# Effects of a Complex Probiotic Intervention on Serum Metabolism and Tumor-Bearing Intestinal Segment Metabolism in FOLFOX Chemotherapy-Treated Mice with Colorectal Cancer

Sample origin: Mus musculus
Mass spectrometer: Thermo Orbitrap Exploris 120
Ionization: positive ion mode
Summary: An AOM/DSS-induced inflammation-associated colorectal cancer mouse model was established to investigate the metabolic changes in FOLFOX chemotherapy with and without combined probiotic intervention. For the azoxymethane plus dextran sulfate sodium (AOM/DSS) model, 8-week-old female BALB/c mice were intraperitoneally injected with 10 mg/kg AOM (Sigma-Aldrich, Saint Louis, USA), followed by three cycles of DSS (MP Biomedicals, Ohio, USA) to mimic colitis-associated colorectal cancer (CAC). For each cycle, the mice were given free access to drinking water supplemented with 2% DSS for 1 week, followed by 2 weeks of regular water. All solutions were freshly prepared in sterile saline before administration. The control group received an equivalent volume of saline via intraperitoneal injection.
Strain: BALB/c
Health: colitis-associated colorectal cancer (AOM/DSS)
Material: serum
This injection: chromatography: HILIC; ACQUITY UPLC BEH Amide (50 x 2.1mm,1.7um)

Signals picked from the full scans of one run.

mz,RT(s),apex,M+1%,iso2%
237.133,132,5.1e4,-,-
498.319,133,9.5e5,25,-
218.129,133,2.4e5,-,-
204.077,133,9.6e4,-,-
113.107,133,5.5e4,-,-
185.071,133,6.2e5,11,-
202.098,133,5.8e5,10,-
576.330,133,4.2e5,29,-
376.142,133,1.8e5,21,-
237.149,133,8.9e4,-,-
138.077,133,6.8e4,-,-
205.097,134,6.5e5,-,-
146.027,134,4.7e5,-,-
112.059,134,2.4e5,-,-
578.346,134,2.0e5,-,-
180.102,134,1.5e5,-,-
340.137,134,1.1e5,-,-
88.112,134,6.4e4,-,-
255.080,135,3.2e5,-,-
174.079,135,1.3e5,-,-
238.053,135,1.1e5,-,-
250.147,135,6.4e4,-,-
276.196,135,5.2e4,-,-
108.056,136,2.3e6,5,-
130.098,136,1.1e6,5,-
131.082,136,8.1e5,5,-
70.029,136,5.0e5,7,-
97.040,136,4.5e5,-,-
330.228,136,4.0e5,-,-
169.061,136,2.1e5,-,-
114.128,136,1.1e5,-,-
148.039,136,1.0e5,-,-
272.186,136,1.0e5,-,-
195.113,136,8.9e4,-,-
367.026,136,7.5e4,-,-
233.128,136,6.1e4,-,-
194.037,136,2.2e6,-,-
282.049,136,1.8e6,10,7
266.075,136,1.7e6,9,-
211.063,136,8.7e5,-,-
196.034,136,7.1e5,-,-
552.330,136,4.9e5,30,-
509.161,136,3.0e5,-,-
81.045,136,2.5e5,-,-
140.118,136,2.3e5,-,-
120.056,136,2.2e5,-,-
220.137,136,1.9e5,-,-
172.097,136,1.7e5,-,-
267.059,136,1.5e5,-,-
206.118,136,1.4e5,-,-
181.109,136,1.4e5,-,-
357.153,136,9.5e4,-,-
213.123,136,5.9e4,-,-
351.052,136,5.2e4,-,-
361.117,136,5.2e4,-,-
402.285,137,8.2e5,-,-
144.066,137,6.4e5,6,-
400.269,137,5.3e5,22,-
474.225,137,4.4e5,-,-
152.071,137,2.3e5,-,-
365.161,137,2.2e5,-,-
102.066,137,1.6e5,-,-
374.072,137,6.3e4,-,-
332.243,138,8.1e5,-,-
150.077,138,1.2e5,-,-
119.064,138,1.1e5,-,-
328.212,138,6.3e4,-,-
175.063,138,6.9e5,-,-
153.063,138,2.8e5,-,-
87.055,138,2.3e5,-,-
143.082,138,2.2e5,-,-
294.170,138,1.9e5,-,-
162.091,138,1.5e5,-,-
158.118,138,9.8e4,-,-
231.113,138,5.7e4,-,-
236.165,139,2.9e5,-,-
258.170,139,2.6e5,-,-
359.229,139,2.1e5,-,-
285.131,139,1.4e5,-,-
168.074,139,8.3e4,-,-
114.103,139,6.0e4,-,-
118.123,139,5.2e4,-,-
258.109,140,3.1e5,-,-
87.092,140,2.9e5,-,-
398.254,140,2.1e5,-,-
164.082,140,8.5e4,-,-
216.077,140,7.9e4,-,-
359.150,140,7.4e4,-,-
129.102,141,4.6e5,-,-
304.177,141,1.9e5,-,-
108.048,141,9.4e4,-,-
292.949,141,8.9e4,-,-
232.118,141,7.6e4,-,-
276.975,141,7.3e4,-,-
123.941,141,6.5e4,-,-
250.038,141,5.6e4,-,-
316.212,142,2.5e5,-,-
817.643,142,1.1e5,-,-
176.082,142,9.1e4,-,-
412.267,142,7.7e4,-,-
